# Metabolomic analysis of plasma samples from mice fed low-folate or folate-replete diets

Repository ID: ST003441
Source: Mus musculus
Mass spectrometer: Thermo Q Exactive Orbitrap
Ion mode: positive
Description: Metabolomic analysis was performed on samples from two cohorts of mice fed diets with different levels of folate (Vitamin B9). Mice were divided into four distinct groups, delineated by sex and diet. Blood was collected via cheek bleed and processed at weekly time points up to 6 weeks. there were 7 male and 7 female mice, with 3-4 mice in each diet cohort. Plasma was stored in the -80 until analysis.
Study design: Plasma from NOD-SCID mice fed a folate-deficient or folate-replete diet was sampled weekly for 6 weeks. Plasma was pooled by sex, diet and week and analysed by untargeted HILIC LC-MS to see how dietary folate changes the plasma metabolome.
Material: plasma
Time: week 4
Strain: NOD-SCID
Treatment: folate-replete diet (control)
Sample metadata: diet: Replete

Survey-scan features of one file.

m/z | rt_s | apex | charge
88.021 | 145 | 1.4e5 | -
353.207 | 145 | 1.2e5 | -
86.096 | 145 | 1.1e5 | -
224.041 | 146 | 2.5e5 | -
843.069 | 146 | 1.7e5 | -
771.570 | 146 | 1.5e5 | -
139.050 | 146 | 1.3e5 | -
146.118 | 146 | 1.3e5 | -
218.097 | 146 | 1.1e5 | -
787.662 | 147 | 2.5e5 | -
759.641 | 147 | 1.7e5 | -
602.348 | 147 | 9.9e4 | -
181.026 | 149 | 9.3e5 | -
169.097 | 149 | 8.4e5 | -
134.027 | 149 | 7.0e5 | -
222.053 | 149 | 1.5e5 | -
122.060 | 149 | 1.5e5 | -
202.053 | 149 | 1.4e5 | -
812.673 | 150 | 1.7e5 | -
198.053 | 150 | 1.7e5 | -
170.118 | 150 | 9.9e4 | -
237.911 | 150 | 8.2e4 | -
205.086 | 151 | 1.9e5 | -
638.571 | 151 | 1.2e5 | -
371.315 | 151 | 1.1e5 | -
92.639 | 151 | 1.0e5 | -
345.247 | 152 | 1.2e5 | -
599.503 | 152 | 1.2e5 | -
860.543 | 152 | 1.2e5 | -
189.641 | 152 | 1.1e5 | -
314.180 | 152 | 1.0e5 | -
138.091 | 153 | 9.8e5 | -
98.071 | 153 | 4.8e5 | -
302.206 | 153 | 2.6e5 | -
796.523 | 153 | 1.6e5 | -
92.844 | 153 | 1.3e5 | -
81.045 | 153 | 1.0e5 | -
420.319 | 154 | 3.3e5 | -
176.071 | 154 | 2.5e5 | -
73.076 | 154 | 2.1e5 | -
144.102 | 154 | 2.0e5 | -
143.082 | 154 | 1.5e5 | -
829.553 | 154 | 1.5e5 | -
742.574 | 154 | 1.5e5 | -
91.054 | 156 | 4.9e5 | -
261.189 | 156 | 2.9e5 | -
791.623 | 156 | 1.3e5 | -
502.328 | 156 | 1.1e5 | -
137.096 | 156 | 1.0e5 | -
168.123 | 157 | 9.2e5 | -
195.084 | 157 | 7.2e5 | -
212.110 | 157 | 1.3e5 | -
87.044 | 157 | 1.1e5 | -
211.169 | 157 | 9.5e4 | -
251.037 | 158 | 2.7e5 | -
888.566 | 158 | 2.0e5 | -
969.655 | 158 | 1.6e5 | -
263.237 | 158 | 1.4e5 | -
502.293 | 158 | 1.2e5 | -
193.159 | 158 | 1.2e5 | -
792.552 | 158 | 1.0e5 | -
767.575 | 158 | 1.0e5 | -
76.039 | 159 | 7.0e5 | -
689.557 | 159 | 2.1e5 | -
496.309 | 159 | 1.6e5 | -
434.334 | 159 | 1.1e5 | -
590.321 | 159 | 1.1e5 | -
171.102 | 159 | 8.8e4 | -
204.186 | 160 | 2.5e5 | -
126.074 | 160 | 2.4e5 | -
116.016 | 160 | 1.8e5 | -
304.300 | 160 | 1.4e5 | -
585.270 | 160 | 1.3e5 | -
129.066 | 160 | 1.2e5 | -
218.110 | 160 | 1.1e5 | -
175.148 | 160 | 1.1e5 | -
598.317 | 162 | 1.6e5 | -
838.556 | 162 | 1.5e5 | -
258.170 | 162 | 1.4e5 | -
310.201 | 162 | 1.3e5 | -
227.183 | 162 | 1.2e5 | -
841.067 | 162 | 1.1e5 | -
143.082 | 162 | 1.1e5 | -
151.087 | 162 | 1.1e5 | -
92.638 | 162 | 1.1e5 | -
468.308 | 162 | 1.1e5 | -
429.270 | 162 | 1.0e5 | -
172.133 | 163 | 8.5e5 | -
202.169 | 164 | 5.0e5 | -
155.107 | 164 | 3.9e5 | -
152.071 | 164 | 1.7e5 | -
206.139 | 164 | 1.5e5 | -
183.113 | 164 | 1.3e5 | -
180.102 | 164 | 1.3e5 | -
794.566 | 164 | 1.3e5 | -
619.163 | 164 | 1.1e5 | -
84.508 | 165 | 7.4e5 | -
132.102 | 165 | 5.0e5 | -
160.097 | 165 | 2.7e5 | -
132.044 | 165 | 1.4e5 | -
